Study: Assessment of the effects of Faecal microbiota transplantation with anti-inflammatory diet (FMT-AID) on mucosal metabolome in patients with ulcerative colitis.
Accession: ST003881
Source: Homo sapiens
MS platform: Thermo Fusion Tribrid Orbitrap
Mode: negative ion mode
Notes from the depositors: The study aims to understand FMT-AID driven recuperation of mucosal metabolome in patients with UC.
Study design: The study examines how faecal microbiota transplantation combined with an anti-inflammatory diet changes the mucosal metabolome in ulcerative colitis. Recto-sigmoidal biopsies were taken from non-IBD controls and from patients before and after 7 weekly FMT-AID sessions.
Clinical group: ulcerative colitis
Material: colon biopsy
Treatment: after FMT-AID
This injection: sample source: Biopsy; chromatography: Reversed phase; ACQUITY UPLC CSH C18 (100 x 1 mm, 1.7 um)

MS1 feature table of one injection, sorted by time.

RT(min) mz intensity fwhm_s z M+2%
11.25 750.5453 9.8e4 34 1 -
11.25 319.2280 4.3e4 9 - -
11.25 598.3363 4.2e4 11 1 -
11.25 716.5242 2.6e4 20 1 -
11.25 566.2037 1.7e4 9 - -
11.25 299.2018 1.7e4 7 - -
11.25 774.5464 1.6e4 44 - -
11.25 746.5135 1.4e4 37 - -
11.25 518.3608 1.4e4 18 - -
11.25 973.6279 1.4e4 12 1 -
11.25 776.5619 1.4e4 21 - -
11.25 726.5451 1.3e4 59 - -
11.25 133.0141 1.2e4 55 - -
11.25 492.3464 1.0e4 12 - -
11.28 634.3341 1.4e5 11 1 -
11.28 556.3178 1.1e5 11 1 27
11.28 506.3253 6.7e4 11 1 -
11.28 652.2929 3.7e4 11 1 -
11.28 403.2858 3.5e4 9 - -
11.28 550.3514 2.4e4 9 - -
11.28 638.2767 2.3e4 9 - -
11.28 141.5862 2.0e4 9 - -
11.28 583.3364 1.7e4 11 - -
11.28 283.2281 1.1e4 11 - -
11.28 610.3733 1.1e4 7 - -
11.31 478.3146 7.5e4 11 - -
11.31 999.6436 6.0e4 9 - -
11.31 693.4126 5.9e4 9 1 -
11.31 566.1904 2.0e4 7 - -
11.31 342.2651 1.8e4 12 - -
11.34 393.2779 8.7e4 16 1 37
11.34 448.2836 4.9e4 12 1 -
11.34 957.5967 3.9e4 7 - -
11.34 119.5731 2.3e4 7 - -
11.34 432.2758 2.2e4 28 - -
11.34 437.3270 1.9e4 7 - -
11.34 340.2857 1.5e4 9 - -
11.34 397.0611 1.2e4 27 - -
11.34 119.5745 1.2e4 7 - -
11.37 546.2816 1.4e5 9 1 -
11.37 297.2436 1.2e5 9 1 -
11.37 331.2644 8.6e4 14 1 -
11.37 578.2193 4.6e4 9 - -
11.37 384.2546 3.9e4 39 - -
11.37 361.2154 3.0e4 11 - -
11.37 363.2671 2.2e4 43 - -
11.37 478.3265 2.1e4 9 - -
11.37 450.2713 1.4e4 62 - -
11.40 173.5392 5.7e4 11 - -
11.40 413.2466 4.6e4 9 - -
11.40 423.2759 4.2e4 14 - -
11.40 351.2906 2.7e4 12 - -
11.40 389.2464 2.0e4 9 - -
11.40 356.2810 1.5e4 7 - -
11.40 309.2801 1.5e4 16 - -
11.43 327.2906 5.8e4 14 1 -
11.43 915.5862 2.8e4 7 - -
11.43 344.2809 2.5e4 7 - -
11.43 399.2754 1.9e4 9 - -
11.43 434.3042 1.6e4 7 - -
11.43 624.3516 1.0e4 14 - -
11.46 436.1830 8.0e4 14 - -
11.46 436.2560 2.7e4 11 - -
11.46 91.0135 2.7e4 9 - -
11.46 436.3169 2.5e4 11 - -
11.46 354.1506 1.1e4 7 - -
11.46 385.2578 1.0e4 43 - -
11.49 536.2087 1.3e5 12 1 -
11.49 325.2173 1.1e5 9 1 -
11.49 401.1426 3.0e4 9 - -
11.49 109.0705 3.0e4 14 - -
11.49 321.2437 2.4e4 12 - -
11.49 109.0717 1.5e4 11 - -
11.49 109.1963 1.3e4 7 - -
11.49 109.3213 1.1e4 7 - -
11.52 468.3095 1.5e5 11 1 -
11.52 419.3016 1.5e5 11 1 -
11.52 436.1767 6.2e4 9 - -
11.52 566.2415 3.8e4 20 - -
11.52 400.3428 1.4e4 9 - -
11.52 227.2017 1.3e4 7 - -
11.52 973.7968 1.1e4 9 - -
11.55 327.2542 1.4e5 12 1 -
11.55 486.2991 7.7e4 14 1 -
11.55 65.8179 3.7e4 11 - -
11.55 409.2722 2.4e4 11 - -
11.55 556.3629 1.9e4 9 - -
11.55 392.2806 1.7e4 14 - -
11.55 582.3332 1.5e4 7 - -
11.55 983.6492 1.5e4 7 - -
11.55 831.5964 1.3e4 25 - -
11.55 369.2051 1.1e4 7 - -
11.58 277.2174 5.3e4 11 1 -
11.58 594.3394 3.7e4 9 - -
11.58 660.3497 2.7e4 11 - -
11.58 516.3226 1.6e4 9 - -
11.58 478.3299 1.4e4 16 - -
11.58 425.2908 1.4e4 7 - -
11.61 327.1916 2.9e4 52 - -
11.61 436.1878 1.5e4 11 - -
